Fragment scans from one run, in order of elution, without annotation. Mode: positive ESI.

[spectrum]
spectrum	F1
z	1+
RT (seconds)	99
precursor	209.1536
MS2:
  (71.0497, 6)
  (93.0704, 4)
  (95.0495, 12)
  (99.0444, 21)
  (107.0858, 5)
  (109.0651, 100)
  (110.0683, 6)
  (133.1011, 9)
  (135.0803, 5)
  (153.0910, 19)
  (185.9278, 6)
  (191.1434, 5)
  (203.9383, 15)
  (209.1533, 8)

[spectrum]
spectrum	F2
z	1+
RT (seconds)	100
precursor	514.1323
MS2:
  (162.0285, 15)
  (169.0466, 20)
  (170.0205, 15)
  (184.0370, 10)
  (185.0440, 9)
  (227.0527, 8)
  (230.0421, 46)
  (272.0527, 10)
  (325.0896, 28)
  (358.0888, 16)
  (367.0999, 52)
  (368.1037, 4)
  (374.0844, 40)
  (514.1313, 100)

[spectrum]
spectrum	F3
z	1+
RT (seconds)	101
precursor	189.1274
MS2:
  (64.0212, 9)
  (105.0702, 10)
  (119.0856, 14)
  (133.1013, 8)
  (144.9472, 7)
  (145.1012, 22)
  (147.0804, 10)
  (147.1167, 23)
  (156.0933, 42)
  (159.1166, 19)
  (171.1167, 93)
  (172.1199, 7)
  (174.1042, 11)
  (189.1273, 100)

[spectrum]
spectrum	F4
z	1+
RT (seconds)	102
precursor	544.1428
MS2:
  (169.0470, 27)
  (170.0210, 21)
  (184.0366, 28)
  (192.0391, 100)
  (193.0464, 26)
  (230.0419, 94)
  (272.0531, 37)
  (332.0728, 11)
  (355.0991, 26)
  (358.0897, 25)
  (374.0837, 84)
  (397.1115, 51)
  (513.1209, 10)
  (544.1396, 76)

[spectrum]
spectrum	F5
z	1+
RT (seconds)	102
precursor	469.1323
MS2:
  (123.0441, 12)
  (155.0699, 11)
  (175.0364, 11)
  (181.0499, 8)
  (183.0654, 10)
  (185.0424, 3)
  (229.0688, 8)
  (317.0841, 95)
  (318.0886, 6)
  (337.0884, 14)
  (437.1060, 6)
  (469.1317, 100)

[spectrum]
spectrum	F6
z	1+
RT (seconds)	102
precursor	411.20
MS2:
  (162.8291, 2)
  (203.0520, 18)
  (207.8221, 2)
  (309.1268, 3)
  (321.3999, 2)
  (335.1420, 2)
  (381.1903, 2)
  (393.1876, 10)
  (411.1973, 100)

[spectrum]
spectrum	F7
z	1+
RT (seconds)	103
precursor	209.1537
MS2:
  (71.0497, 7)
  (93.0702, 7)
  (95.0495, 12)
  (99.0444, 21)
  (107.0858, 7)
  (109.0650, 100)
  (121.1013, 6)
  (131.0855, 14)
  (133.1012, 8)
  (135.0806, 6)
  (145.1010, 7)
  (149.0960, 13)
  (153.0909, 17)
  (203.9382, 5)

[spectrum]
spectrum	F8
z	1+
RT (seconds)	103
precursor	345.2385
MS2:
  (69.0704, 4)
  (96.0812, 5)
  (114.0915, 100)
  (115.0755, 3)
  (132.1020, 17)
  (227.1758, 8)
  (228.1593, 58)
  (245.1859, 15)
  (327.2274, 24)

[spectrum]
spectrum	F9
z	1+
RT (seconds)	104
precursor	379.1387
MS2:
  (63.9219, 52)
  (121.0647, 4)
  (167.0704, 14)
  (179.0699, 34)
  (181.0495, 100)
  (181.0855, 5)
  (182.0527, 4)
  (207.0650, 98)
  (273.1128, 3)
  (301.1062, 4)
  (360.2253, 4)

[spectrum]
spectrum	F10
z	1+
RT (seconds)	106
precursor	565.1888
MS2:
  (95.0107, 7)
  (113.0216, 5)
  (126.0287, 4)
  (130.0462, 3)
  (155.0699, 4)
  (181.0493, 13)
  (185.0417, 19)
  (201.0366, 12)
  (202.0599, 5)
  (203.0523, 40)
  (206.0549, 100)
  (207.0615, 15)
  (355.1147, 14)
  (531.0914, 4)

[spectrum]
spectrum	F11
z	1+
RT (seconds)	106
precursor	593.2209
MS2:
  (95.0109, 11)
  (113.0210, 11)
  (163.0753, 12)
  (185.0419, 19)
  (201.0370, 17)
  (203.0524, 100)
  (204.0757, 73)
  (205.0823, 6)
  (232.0705, 97)
  (233.0780, 28)
  (383.1461, 61)
  (413.1561, 15)
  (431.1666, 4)
  (593.2202, 65)

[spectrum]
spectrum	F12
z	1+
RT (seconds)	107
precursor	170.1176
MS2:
  (55.0549, 50)
  (67.0549, 30)
  (72.0450, 21)
  (79.0547, 37)
  (83.0860, 76)
  (89.0714, 25)
  (93.0703, 22)
  (97.1015, 100)
  (107.0858, 80)
  (124.1123, 46)
  (125.0962, 76)
  (135.0805, 29)
  (142.1227, 22)
  (170.1173, 23)

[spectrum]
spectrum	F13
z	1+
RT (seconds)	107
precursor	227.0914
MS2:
  (93.0704, 8)
  (121.0649, 74)
  (122.0679, 5)
  (140.0468, 13)
  (142.9502, 3)
  (149.0597, 32)
  (155.0702, 9)
  (159.0556, 6)
  (167.0034, 5)
  (167.0705, 4)
  (177.0546, 100)
  (178.0580, 6)
  (181.0859, 40)
  (209.0813, 3)

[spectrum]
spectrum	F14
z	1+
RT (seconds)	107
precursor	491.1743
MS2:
  (65.2241, 5)
  (65.2277, 6)
  (197.0785, 59)
  (317.0842, 100)
  (318.0872, 12)

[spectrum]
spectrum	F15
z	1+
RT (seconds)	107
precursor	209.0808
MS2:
  (91.0546, 5)
  (93.0703, 15)
  (107.0857, 9)
  (121.0649, 100)
  (121.1010, 6)
  (131.0857, 13)
  (145.1012, 8)
  (149.0597, 37)
  (149.0960, 15)
  (159.0555, 9)
  (163.1114, 7)
  (177.0545, 78)
  (185.9273, 8)
  (203.9382, 19)

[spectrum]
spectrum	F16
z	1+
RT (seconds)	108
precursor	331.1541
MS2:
  (91.0546, 16)
  (119.0492, 18)
  (137.0597, 87)
  (149.0597, 16)
  (151.0753, 100)
  (157.0648, 21)
  (163.0752, 33)
  (189.0911, 29)
  (195.0804, 25)
  (227.1064, 62)
  (253.0857, 24)
  (253.1223, 25)
  (255.1014, 39)
  (285.1111, 19)

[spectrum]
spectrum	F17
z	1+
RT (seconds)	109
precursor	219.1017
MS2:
  (63.9363, 26)
  (131.0856, 33)
  (134.9563, 18)
  (141.0697, 20)
  (157.0109, 19)
  (157.0647, 20)
  (159.0065, 38)
  (159.0803, 35)
  (174.0673, 47)
  (175.0753, 37)
  (189.0910, 100)
  (192.9616, 23)
  (201.0910, 46)
  (219.1014, 44)

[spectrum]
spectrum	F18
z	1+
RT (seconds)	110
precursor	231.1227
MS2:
  (55.0549, 15)
  (57.0342, 13)
  (69.0705, 15)
  (83.0860, 100)
  (84.0893, 4)
  (93.0703, 5)
  (95.0859, 4)
  (111.0807, 36)
  (121.0649, 3)
  (129.0910, 5)
  (139.0753, 7)
  (157.0858, 19)
  (175.0964, 14)
  (231.1203, 4)

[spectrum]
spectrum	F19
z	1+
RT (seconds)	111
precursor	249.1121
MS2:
  (129.0700, 22)
  (131.0856, 35)
  (143.0854, 10)
  (157.0647, 17)
  (159.0804, 77)
  (161.0960, 25)
  (171.0802, 17)
  (187.0752, 55)
  (189.0909, 29)
  (199.0751, 10)
  (204.0780, 37)
  (216.0780, 14)
  (231.1013, 22)
  (249.1119, 100)

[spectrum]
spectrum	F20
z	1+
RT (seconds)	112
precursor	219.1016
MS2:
  (129.0699, 14)
  (131.0855, 28)
  (141.0698, 17)
  (157.0647, 19)
  (158.0727, 7)
  (159.0804, 30)
  (169.0645, 14)
  (174.0674, 47)
  (175.0748, 13)
  (186.0675, 12)
  (189.0909, 100)
  (190.0941, 9)
  (201.0908, 38)
  (219.1014, 42)

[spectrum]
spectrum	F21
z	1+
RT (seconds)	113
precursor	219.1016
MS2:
  (129.0700, 17)
  (131.0856, 31)
  (141.0698, 18)
  (157.0648, 21)
  (159.0805, 29)
  (169.0646, 14)
  (174.0675, 52)
  (175.0728, 16)
  (186.0676, 14)
  (189.0909, 100)
  (190.0943, 26)
  (201.0909, 38)
  (202.0943, 11)
  (219.1015, 36)

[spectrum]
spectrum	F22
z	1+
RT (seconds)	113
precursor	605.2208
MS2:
  (74.0222, 5)
  (165.9026, 5)
  (327.9873, 5)
  (397.1248, 8)
  (417.2580, 5)
  (605.2208, 100)

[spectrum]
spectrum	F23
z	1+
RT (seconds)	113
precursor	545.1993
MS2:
  (64.9358, 20)
  (64.9395, 27)
  (545.1920, 100)

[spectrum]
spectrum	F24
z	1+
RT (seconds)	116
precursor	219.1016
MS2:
  (63.9181, 23)
  (131.0856, 34)
  (141.0699, 15)
  (145.1013, 16)
  (157.0647, 17)
  (159.0066, 26)
  (159.0805, 32)
  (159.1167, 22)
  (169.0643, 15)
  (174.0675, 47)
  (189.0910, 100)
  (192.9620, 18)
  (201.0910, 38)
  (219.1013, 39)

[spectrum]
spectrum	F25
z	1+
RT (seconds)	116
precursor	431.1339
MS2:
  (147.0441, 14)
  (179.0338, 60)
  (197.0445, 14)
  (205.0494, 37)
  (219.0652, 10)
  (233.0443, 100)
  (234.0481, 8)
  (245.0442, 57)
  (247.0601, 9)
  (257.0441, 19)
  (263.0546, 24)
  (275.0548, 35)
  (299.0912, 27)
  (365.1022, 12)

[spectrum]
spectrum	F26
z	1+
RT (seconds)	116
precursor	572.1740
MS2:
  (138.0292, 2)
  (170.0217, 7)
  (230.0429, 9)
  (365.1207, 4)
  (383.1303, 43)
  (384.1359, 5)
  (407.1330, 2)
  (425.1417, 67)
  (426.1438, 6)
  (554.1646, 2)
  (572.1740, 100)

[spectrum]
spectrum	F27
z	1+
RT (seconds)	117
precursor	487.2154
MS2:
  (56.8947, 1)
  (192.2235, 1)
  (333.0823, 1)
  (335.0945, 11)
  (336.0978, 1)
  (355.1718, 8)
  (356.1761, 1)
  (371.4080, 1)
  (427.5107, 1)
  (457.2042, 1)
  (487.2147, 100)

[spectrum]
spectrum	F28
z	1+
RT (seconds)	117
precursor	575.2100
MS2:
  (64.9382, 6)
  (64.9412, 43)
  (72.0991, 5)
  (189.0904, 5)
  (219.1021, 21)
  (234.9862, 5)
  (441.8508, 6)
  (575.2072, 100)

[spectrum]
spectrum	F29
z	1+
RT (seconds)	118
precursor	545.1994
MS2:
  (77.9242, 2)
  (124.0333, 3)
  (303.9489, 3)
  (545.1951, 100)

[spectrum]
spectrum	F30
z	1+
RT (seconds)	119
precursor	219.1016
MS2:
  (63.9994, 9)
  (129.0700, 13)
  (131.0856, 30)
  (141.0699, 18)
  (157.0649, 20)
  (159.0804, 31)
  (169.0645, 15)
  (174.0675, 49)
  (175.0747, 12)
  (186.0673, 13)
  (189.0909, 100)
  (190.0944, 9)
  (201.0910, 39)
  (219.1015, 41)

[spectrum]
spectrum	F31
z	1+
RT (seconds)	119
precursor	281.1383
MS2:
  (69.0705, 70)
  (85.0653, 97)
  (93.0703, 59)
  (121.0649, 56)
  (159.0803, 52)
  (171.1167, 51)
  (179.0703, 48)
  (189.1273, 59)
  (199.1116, 56)
  (217.1221, 100)
  (235.1327, 51)
  (245.1171, 47)
  (263.1277, 71)
  (281.1379, 67)

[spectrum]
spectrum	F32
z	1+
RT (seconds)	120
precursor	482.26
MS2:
  (69.0341, 32)
  (69.0705, 22)
  (71.0497, 32)
  (73.0290, 30)
  (85.0289, 53)
  (87.0445, 27)
  (93.0704, 21)
  (97.0289, 48)
  (107.0858, 19)
  (115.0393, 60)
  (133.0496, 36)
  (135.1167, 54)
  (151.0394, 31)
  (153.1274, 100)

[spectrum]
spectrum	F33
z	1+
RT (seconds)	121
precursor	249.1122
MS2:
  (129.0700, 22)
  (131.0856, 38)
  (143.0857, 10)
  (157.0648, 17)
  (159.0804, 79)
  (161.0961, 24)
  (171.0803, 18)
  (187.0754, 56)
  (189.0910, 28)
  (199.0752, 9)
  (204.0781, 35)
  (216.0781, 14)
  (231.1015, 23)
  (249.1120, 100)

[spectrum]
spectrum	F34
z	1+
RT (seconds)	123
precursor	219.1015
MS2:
  (129.0700, 15)
  (131.0856, 31)
  (141.0699, 17)
  (157.0648, 19)
  (158.0726, 9)
  (159.0804, 31)
  (169.0645, 15)
  (174.0675, 48)
  (175.0750, 15)
  (186.0676, 13)
  (189.0909, 100)
  (190.0947, 9)
  (201.0909, 45)
  (219.1015, 45)

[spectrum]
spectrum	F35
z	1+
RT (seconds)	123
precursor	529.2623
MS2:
  (95.0857, 1)
  (157.0084, 1)
  (187.0180, 1)
  (205.0311, 1)
  (206.7788, 1)
  (235.0412, 3)
  (253.0519, 1)
  (275.0739, 3)
  (335.0941, 15)
  (336.0965, 1)
  (397.2192, 5)
  (407.1334, 1)
  (415.2693, 1)
  (529.2618, 100)

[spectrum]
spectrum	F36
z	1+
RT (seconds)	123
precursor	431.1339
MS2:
  (147.0440, 17)
  (179.0339, 24)
  (197.0445, 5)
  (205.0495, 46)
  (206.0531, 3)
  (233.0443, 100)
  (234.0476, 8)
  (245.0443, 10)
  (247.0598, 3)
  (263.0548, 7)
  (275.0547, 10)
  (293.0654, 3)
  (299.0908, 3)
  (311.0929, 7)

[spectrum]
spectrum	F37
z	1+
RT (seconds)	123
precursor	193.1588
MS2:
  (71.0497, 26)
  (95.0859, 33)
  (107.0858, 71)
  (109.0650, 31)
  (109.1014, 32)
  (119.0857, 34)
  (121.1013, 30)
  (123.0805, 28)
  (123.1169, 29)
  (133.1012, 49)
  (135.1169, 65)
  (137.0960, 21)
  (175.1481, 74)
  (193.1587, 100)

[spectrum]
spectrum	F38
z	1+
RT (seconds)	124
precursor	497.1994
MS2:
  (335.0952, 1)
  (365.1570, 16)
  (366.1602, 1)
  (497.1993, 100)

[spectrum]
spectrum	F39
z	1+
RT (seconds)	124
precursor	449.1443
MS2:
  (64.0002, 9)
  (147.0441, 19)
  (167.0339, 16)
  (179.0339, 34)
  (197.0440, 6)
  (205.0495, 8)
  (209.0444, 100)
  (210.0476, 7)
  (219.0648, 7)
  (233.0445, 19)
  (245.0442, 18)
  (263.0547, 9)
  (275.0548, 10)
  (287.0908, 28)

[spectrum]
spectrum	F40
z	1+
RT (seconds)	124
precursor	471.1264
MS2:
  (64.0891, 10)
  (64.0929, 17)
  (114.0915, 7)
  (351.0684, 100)
  (352.0715, 12)
  (381.0916, 3)
  (471.1246, 16)

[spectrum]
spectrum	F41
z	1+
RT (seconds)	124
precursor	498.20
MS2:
  (114.0914, 5)
  (121.0285, 5)
  (223.0400, 4)
  (228.1599, 2)
  (317.0829, 2)
  (365.1567, 40)
  (366.1606, 10)
  (498.2026, 100)

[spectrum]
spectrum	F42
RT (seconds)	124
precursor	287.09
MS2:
  (119.0493, 4)
  (147.0440, 68)
  (148.0474, 4)
  (167.0338, 100)
  (168.0370, 5)
  (185.0443, 5)
  (287.0910, 37)

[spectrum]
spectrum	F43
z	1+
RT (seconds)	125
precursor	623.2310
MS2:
  (63.9012, 10)
  (113.0212, 6)
  (185.0419, 7)
  (193.0851, 6)
  (201.0366, 9)
  (203.0524, 23)
  (211.0965, 6)
  (219.0625, 7)
  (232.0702, 15)
  (233.0780, 10)
  (234.0860, 100)
  (235.0929, 16)
  (413.1566, 27)
  (623.2311, 6)

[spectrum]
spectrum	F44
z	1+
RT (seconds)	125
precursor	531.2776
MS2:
  (275.0743, 3)
  (335.0942, 12)
  (336.0983, 1)
  (399.2348, 4)
  (531.2773, 100)

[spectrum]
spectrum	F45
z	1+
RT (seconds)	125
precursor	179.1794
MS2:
  (57.0706, 13)
  (67.0549, 16)
  (69.0705, 9)
  (81.0704, 42)
  (95.0859, 73)
  (109.1014, 100)
  (123.0442, 6)
  (123.1169, 71)
  (134.9561, 19)
  (137.1324, 15)
  (150.9509, 12)
  (157.0108, 6)
  (174.9849, 5)
  (179.1794, 21)

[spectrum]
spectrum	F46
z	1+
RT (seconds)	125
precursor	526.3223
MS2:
  (69.0341, 20)
  (73.0290, 29)
  (81.0704, 19)
  (85.0288, 100)
  (95.0858, 36)
  (97.0288, 44)
  (109.1014, 56)
  (115.0390, 21)
  (123.1169, 71)
  (127.0389, 34)
  (133.0497, 21)
  (137.1324, 26)
  (145.0498, 27)
  (179.1792, 63)

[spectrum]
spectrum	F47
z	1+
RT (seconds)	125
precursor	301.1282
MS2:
  (67.0548, 9)
  (79.0549, 9)
  (95.0495, 27)
  (97.0290, 7)
  (111.0443, 13)
  (113.0598, 7)
  (123.0442, 14)
  (139.0390, 9)
  (139.0755, 11)
  (141.0546, 18)
  (151.0753, 100)
  (177.0548, 8)
  (189.0910, 8)
  (235.0964, 33)

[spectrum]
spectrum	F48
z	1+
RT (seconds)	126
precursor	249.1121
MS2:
  (129.0699, 18)
  (131.0856, 37)
  (143.0854, 9)
  (157.0649, 16)
  (159.0804, 74)
  (161.0961, 26)
  (171.0803, 17)
  (187.0753, 52)
  (189.0910, 27)
  (199.0750, 9)
  (204.0781, 33)
  (216.0785, 9)
  (231.1016, 22)
  (249.1121, 100)

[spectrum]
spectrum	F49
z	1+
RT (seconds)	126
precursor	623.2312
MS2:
  (112.0136, 3)
  (113.0214, 6)
  (185.0421, 9)
  (193.0862, 7)
  (201.0367, 8)
  (203.0525, 24)
  (211.0962, 8)
  (219.0629, 7)
  (232.0702, 12)
  (233.0773, 10)
  (234.0861, 100)
  (235.0908, 26)
  (413.1571, 19)
  (414.1595, 8)

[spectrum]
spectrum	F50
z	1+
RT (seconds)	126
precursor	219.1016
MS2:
  (129.0699, 14)
  (131.0856, 28)
  (141.0699, 17)
  (157.0648, 20)
  (158.0726, 7)
  (159.0804, 29)
  (169.0645, 14)
  (174.0674, 44)
  (175.0748, 13)
  (186.0675, 12)
  (189.0909, 100)
  (190.0941, 9)
  (201.0910, 39)
  (219.1015, 41)

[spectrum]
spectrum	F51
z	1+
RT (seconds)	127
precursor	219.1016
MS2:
  (129.0701, 17)
  (131.0856, 30)
  (141.0699, 19)
  (157.0648, 20)
  (159.0805, 29)
  (169.0646, 15)
  (174.0676, 54)
  (175.0732, 17)
  (186.0676, 14)
  (189.0910, 100)
  (190.0943, 26)
  (201.0910, 40)
  (202.0944, 12)
  (219.1015, 38)

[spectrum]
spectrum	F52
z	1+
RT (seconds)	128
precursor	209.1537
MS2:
  (71.0498, 4)
  (95.0496, 11)
  (99.0445, 20)
  (107.0860, 4)
  (109.0651, 100)
  (110.0684, 4)
  (133.1013, 8)
  (135.0806, 6)
  (151.1119, 4)
  (153.0911, 15)
  (173.1324, 5)
  (191.1430, 5)
  (203.9386, 5)
  (209.1531, 5)

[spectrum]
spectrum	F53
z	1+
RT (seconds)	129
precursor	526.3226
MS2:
  (69.0340, 62)
  (73.0290, 13)
  (85.0290, 76)
  (87.0444, 75)
  (95.0861, 29)
  (97.0288, 71)
  (109.1015, 47)
  (115.0391, 100)
  (123.1167, 61)
  (127.0392, 29)
  (133.0498, 57)
  (137.1327, 14)
  (145.0497, 22)
  (179.1795, 41)

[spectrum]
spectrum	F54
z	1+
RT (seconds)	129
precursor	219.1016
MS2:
  (129.0700, 14)
  (131.0856, 28)
  (141.0699, 18)
  (157.0648, 19)
  (158.0726, 7)
  (159.0805, 29)
  (169.0646, 13)
  (174.0675, 49)
  (175.0749, 11)
  (186.0675, 13)
  (189.0910, 100)
  (190.0944, 10)
  (201.0910, 41)
  (219.1016, 41)

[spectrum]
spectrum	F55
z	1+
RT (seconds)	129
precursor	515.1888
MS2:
  (114.0915, 4)
  (353.2737, 3)
  (452.6766, 4)
  (515.1891, 100)

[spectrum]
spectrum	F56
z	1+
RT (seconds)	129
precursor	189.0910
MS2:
  (119.0857, 2)
  (128.0623, 2)
  (129.0700, 23)
  (130.0727, 2)
  (131.0857, 5)
  (133.1010, 2)
  (144.9475, 2)
  (146.0729, 2)
  (157.0648, 21)
  (158.0726, 6)
  (161.0961, 5)
  (174.0675, 44)
  (175.0710, 3)
  (189.0910, 100)

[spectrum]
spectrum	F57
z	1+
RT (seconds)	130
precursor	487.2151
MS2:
  (63.9688, 5)
  (203.0534, 1)
  (275.0735, 2)
  (317.0829, 1)
  (335.0947, 30)
  (336.1002, 2)
  (355.1725, 11)
  (487.2149, 100)

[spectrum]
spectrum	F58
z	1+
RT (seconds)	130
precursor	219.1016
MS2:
  (129.0701, 17)
  (131.0856, 30)
  (141.0699, 18)
  (157.0649, 20)
  (159.0806, 28)
  (169.0646, 16)
  (174.0676, 54)
  (175.0734, 18)
  (186.0676, 14)
  (189.0910, 100)
  (190.0944, 25)
  (201.0910, 39)
  (202.0944, 12)
  (219.1016, 36)

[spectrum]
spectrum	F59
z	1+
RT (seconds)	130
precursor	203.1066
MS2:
  (84.9602, 7)
  (128.0621, 10)
  (143.0494, 4)
  (143.0856, 38)
  (147.1167, 3)
  (160.0519, 4)
  (161.0596, 7)
  (162.0677, 15)
  (171.0805, 57)
  (172.0840, 5)
  (174.0677, 15)
  (175.0755, 39)
  (188.0835, 14)
  (203.1067, 100)

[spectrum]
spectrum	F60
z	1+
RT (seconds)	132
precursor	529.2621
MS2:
  (63.9098, 2)
  (63.9134, 8)
  (114.0912, 1)
  (127.9677, 1)
  (203.0523, 1)
  (245.0639, 1)
  (275.0733, 3)
  (335.0942, 16)
  (336.0998, 1)
  (397.2179, 6)
  (465.4684, 1)
  (529.2620, 100)

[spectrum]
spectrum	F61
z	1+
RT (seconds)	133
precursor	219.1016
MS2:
  (129.0699, 15)
  (131.0856, 26)
  (141.0698, 16)
  (157.0647, 19)
  (158.0727, 7)
  (159.0805, 27)
  (169.0645, 13)
  (174.0675, 47)
  (175.0748, 11)
  (186.0673, 11)
  (189.0909, 100)
  (190.0943, 10)
  (201.0908, 40)
  (219.1015, 39)

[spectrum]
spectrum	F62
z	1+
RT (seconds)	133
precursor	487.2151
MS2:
  (63.9702, 2)
  (63.9740, 2)
  (203.0528, 1)
  (275.0743, 1)
  (317.0842, 1)
  (335.0945, 20)
  (336.0981, 2)
  (355.1724, 10)
  (487.2147, 100)

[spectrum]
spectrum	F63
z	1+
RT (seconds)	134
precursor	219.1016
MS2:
  (129.0700, 15)
  (131.0856, 32)
  (141.0698, 18)
  (157.0647, 20)
  (159.0805, 29)
  (169.0646, 14)
  (174.0675, 50)
  (175.0733, 18)
  (186.0675, 11)
  (189.0909, 100)
  (190.0944, 24)
  (201.0909, 40)
  (202.0944, 10)
  (219.1015, 35)

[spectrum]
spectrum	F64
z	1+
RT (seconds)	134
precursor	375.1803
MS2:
  (103.0545, 4)
  (107.0495, 6)
  (131.0492, 16)
  (133.0649, 4)
  (135.0804, 5)
  (137.0597, 100)
  (138.0630, 5)
  (151.0754, 8)
  (161.0595, 3)
  (163.0753, 30)
  (167.0702, 49)
  (175.0754, 6)
  (193.0858, 4)

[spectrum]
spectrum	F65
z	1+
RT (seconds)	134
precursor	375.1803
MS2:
  (103.0544, 5)
  (107.0494, 6)
  (131.0492, 16)
  (133.0649, 5)
  (135.0806, 6)
  (137.0597, 100)
  (138.0631, 13)
  (151.0753, 8)
  (163.0753, 30)
  (164.0787, 5)
  (167.0702, 47)
  (168.0735, 7)
  (175.0754, 5)
  (193.0859, 5)

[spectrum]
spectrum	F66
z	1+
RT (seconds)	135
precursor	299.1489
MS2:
  (69.0705, 87)
  (79.0548, 91)
  (85.0653, 65)
  (93.0702, 65)
  (97.0652, 60)
  (111.0803, 34)
  (125.0599, 100)
  (129.0911, 42)
  (139.0750, 43)
  (157.0859, 59)
  (189.1276, 34)
  (217.1220, 47)
  (245.1172, 42)
  (263.1275, 63)

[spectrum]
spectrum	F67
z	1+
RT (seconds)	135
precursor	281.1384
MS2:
  (69.0704, 63)
  (85.0652, 78)
  (93.0702, 57)
  (121.0649, 45)
  (133.0648, 43)
  (159.0804, 49)
  (171.1166, 49)
  (189.1274, 57)
  (199.1119, 56)
  (217.1222, 100)
  (235.1328, 51)
  (245.1170, 49)
  (263.1272, 66)
  (281.1384, 55)

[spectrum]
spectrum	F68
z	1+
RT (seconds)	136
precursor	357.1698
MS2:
  (103.0546, 8)
  (114.0916, 7)
  (131.0492, 32)
  (133.0650, 9)
  (135.0805, 12)
  (137.0596, 77)
  (151.0753, 31)
  (163.0752, 100)
  (167.0701, 30)
  (175.0754, 23)
  (187.0752, 12)
  (193.0864, 9)
  (261.0907, 8)
  (293.1176, 8)

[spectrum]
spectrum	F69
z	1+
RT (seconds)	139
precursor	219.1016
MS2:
  (129.0699, 14)
  (131.0855, 30)
  (141.0698, 17)
  (157.0648, 19)
  (159.0804, 31)
  (169.0645, 14)
  (170.0723, 7)
  (174.0675, 49)
  (175.0751, 13)
  (186.0676, 13)
  (189.0909, 100)
  (190.0944, 9)
  (201.0909, 41)
  (219.1014, 39)

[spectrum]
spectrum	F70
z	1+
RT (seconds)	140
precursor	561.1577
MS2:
  (137.0596, 17)
  (176.0081, 5)
  (185.0418, 9)
  (219.1019, 6)
  (229.0680, 9)
  (266.0550, 14)
  (267.0620, 12)
  (317.0842, 100)
  (429.1144, 15)
  (561.1572, 67)

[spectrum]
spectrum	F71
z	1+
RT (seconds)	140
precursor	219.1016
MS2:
  (95.0859, 12)
  (129.0699, 18)
  (131.0855, 33)
  (141.0698, 19)
  (157.0647, 21)
  (159.0804, 29)
  (169.0646, 16)
  (174.0674, 55)
  (175.0741, 19)
  (186.0675, 13)
  (189.0909, 100)
  (190.0943, 24)
  (201.0908, 40)
  (219.1013, 37)

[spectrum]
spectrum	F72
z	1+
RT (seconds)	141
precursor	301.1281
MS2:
  (67.0548, 10)
  (79.0547, 8)
  (95.0495, 26)
  (97.0287, 7)
  (107.0495, 6)
  (111.0443, 13)
  (113.0600, 8)
  (123.0442, 13)
  (139.0389, 9)
  (139.0753, 11)
  (141.0544, 18)
  (151.0753, 100)
  (189.0909, 8)
  (235.0963, 35)

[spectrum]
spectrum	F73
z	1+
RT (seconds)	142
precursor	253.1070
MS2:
  (97.0287, 11)
  (139.0753, 10)
  (151.0753, 100)
  (152.0787, 6)
  (189.0908, 7)
  (235.0962, 12)

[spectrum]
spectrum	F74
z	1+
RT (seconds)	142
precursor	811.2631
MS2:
  (64.0635, 4)
  (64.0673, 6)
  (169.0469, 6)
  (184.0342, 6)
  (185.0419, 4)
  (227.0528, 13)
  (323.1101, 19)
  (389.1051, 100)
  (390.1082, 8)
  (445.1466, 16)

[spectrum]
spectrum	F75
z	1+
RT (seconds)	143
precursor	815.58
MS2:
  (814.5770, 99)
  (815.5803, 100)

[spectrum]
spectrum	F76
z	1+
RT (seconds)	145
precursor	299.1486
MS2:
  (69.0704, 81)
  (79.0547, 90)
  (85.0653, 56)
  (93.0702, 59)
  (97.0651, 56)
  (121.0644, 33)
  (125.0598, 100)
  (129.0907, 45)
  (139.0754, 44)
  (157.0858, 57)
  (189.1272, 34)
  (217.1223, 34)
  (245.1170, 37)
  (263.1276, 51)

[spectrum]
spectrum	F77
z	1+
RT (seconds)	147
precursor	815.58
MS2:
  (265.2057, 1)
  (300.7542, 1)
  (377.7325, 1)
  (453.3098, 1)
  (675.7274, 1)
  (739.2346, 1)
  (815.5798, 100)

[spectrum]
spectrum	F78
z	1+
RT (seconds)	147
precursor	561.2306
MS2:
  (125.0574, 5)
  (159.0415, 78)
  (160.0450, 8)
  (185.0417, 9)
  (322.1033, 5)
  (383.1454, 6)
  (393.1506, 14)
  (394.1560, 3)
  (398.1699, 7)
  (399.1771, 36)
  (561.2303, 100)

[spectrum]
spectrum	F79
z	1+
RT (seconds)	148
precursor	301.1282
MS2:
  (64.0396, 9)
  (67.0549, 10)
  (79.0548, 8)
  (95.0495, 26)
  (111.0443, 15)
  (123.0443, 15)
  (133.1011, 18)
  (139.0390, 8)
  (139.0754, 11)
  (141.0545, 20)
  (151.0753, 100)
  (189.0910, 10)
  (207.0652, 6)
  (235.0963, 34)

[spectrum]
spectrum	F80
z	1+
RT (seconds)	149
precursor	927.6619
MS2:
  (927.6613, 100)

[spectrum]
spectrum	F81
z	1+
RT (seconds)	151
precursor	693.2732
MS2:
  (133.0655, 1)
  (137.0597, 16)
  (163.0753, 5)
  (189.0906, 1)
  (275.0741, 4)
  (317.0846, 2)
  (335.0946, 11)
  (349.1124, 2)
  (381.1674, 6)
  (419.1536, 8)
  (511.1855, 1)
  (525.1944, 2)
  (561.2320, 13)
  (693.2729, 100)

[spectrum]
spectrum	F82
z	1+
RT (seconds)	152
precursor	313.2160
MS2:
  (119.0856, 87)
  (133.1012, 35)
  (145.1010, 100)
  (157.1012, 43)
  (159.1167, 27)
  (171.1166, 65)
  (183.1171, 26)
  (207.1166, 36)
  (209.1325, 29)
  (221.1322, 46)
  (223.1479, 56)
  (235.1477, 43)
  (237.1632, 49)
  (263.1789, 65)

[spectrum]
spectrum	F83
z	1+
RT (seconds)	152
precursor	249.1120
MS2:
  (129.0699, 20)
  (131.0855, 33)
  (143.0853, 8)
  (157.0647, 15)
  (159.0803, 72)
  (161.0960, 24)
  (171.0800, 17)
  (187.0752, 50)
  (189.0908, 28)
  (199.0749, 9)
  (204.0779, 34)
  (216.0777, 13)
  (231.1014, 24)
  (249.1118, 100)

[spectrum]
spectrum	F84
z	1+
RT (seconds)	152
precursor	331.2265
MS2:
  (69.0704, 15)
  (97.0652, 37)
  (114.0915, 14)
  (119.0856, 16)
  (129.0910, 13)
  (133.1012, 30)
  (145.1012, 23)
  (171.1167, 48)
  (183.1167, 18)
  (185.1324, 100)
  (197.1322, 16)
  (237.1635, 17)
  (268.1817, 15)
  (281.1897, 30)

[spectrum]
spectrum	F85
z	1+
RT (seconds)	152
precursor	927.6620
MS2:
  (64.4304, 4)
  (927.6612, 100)

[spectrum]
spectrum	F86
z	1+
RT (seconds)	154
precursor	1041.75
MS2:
  (1040.7449, 84)
  (1041.7473, 100)

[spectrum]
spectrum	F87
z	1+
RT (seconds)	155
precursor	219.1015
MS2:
  (129.0699, 14)
  (131.0855, 27)
  (141.0698, 16)
  (157.0647, 19)
  (159.0804, 30)
  (169.0645, 14)
  (174.0674, 49)
  (175.0745, 12)
  (186.0675, 11)
  (189.0909, 100)
  (190.0944, 9)
  (201.0909, 39)
  (201.1271, 14)
  (219.1014, 37)

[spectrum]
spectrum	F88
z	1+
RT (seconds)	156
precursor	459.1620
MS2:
  (114.0916, 12)
  (189.0517, 7)
  (219.0623, 14)
  (234.0858, 100)
  (235.0899, 8)
  (297.0757, 15)

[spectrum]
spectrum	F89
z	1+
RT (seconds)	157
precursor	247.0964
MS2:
  (141.0699, 18)
  (158.0723, 5)
  (168.9173, 4)
  (169.0647, 16)
  (170.0720, 7)
  (175.0753, 7)
  (186.0674, 21)
  (186.9270, 9)
  (189.0906, 7)
  (191.0698, 6)
  (201.0908, 100)
  (202.0939, 10)
  (219.0650, 6)
  (247.0963, 31)

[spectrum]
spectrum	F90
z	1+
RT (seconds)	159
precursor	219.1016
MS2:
  (95.0860, 19)
  (131.0855, 37)
  (134.9560, 20)
  (141.0700, 20)
  (145.1012, 25)
  (159.0065, 26)
  (159.0801, 35)
  (159.1166, 23)
  (173.1322, 19)
  (174.0672, 52)
  (189.0908, 100)
  (201.0907, 44)
  (201.1636, 32)
  (219.1012, 52)

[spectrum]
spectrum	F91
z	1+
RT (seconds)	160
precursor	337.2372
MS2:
  (81.0704, 14)
  (93.0702, 15)
  (95.0858, 18)
  (107.0858, 33)
  (109.1014, 17)
  (119.0859, 15)
  (121.1013, 41)
  (133.1011, 15)
  (135.0803, 100)
  (135.1168, 19)
  (147.1169, 17)
  (149.0960, 48)
  (161.1323, 18)
  (319.2259, 15)

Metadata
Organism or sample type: Euphorbiaceae
Acquired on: Q-Exactive Plus
Preparation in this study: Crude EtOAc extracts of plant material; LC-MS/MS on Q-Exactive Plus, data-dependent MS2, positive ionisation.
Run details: extract: ethyl acetate; material: plant crude extract; setting: New Caledonia; method: Q-Exactive Plus, ddMS2, positive mode
Dataset: New Caledonian Euphorbiaceae part2
Accession: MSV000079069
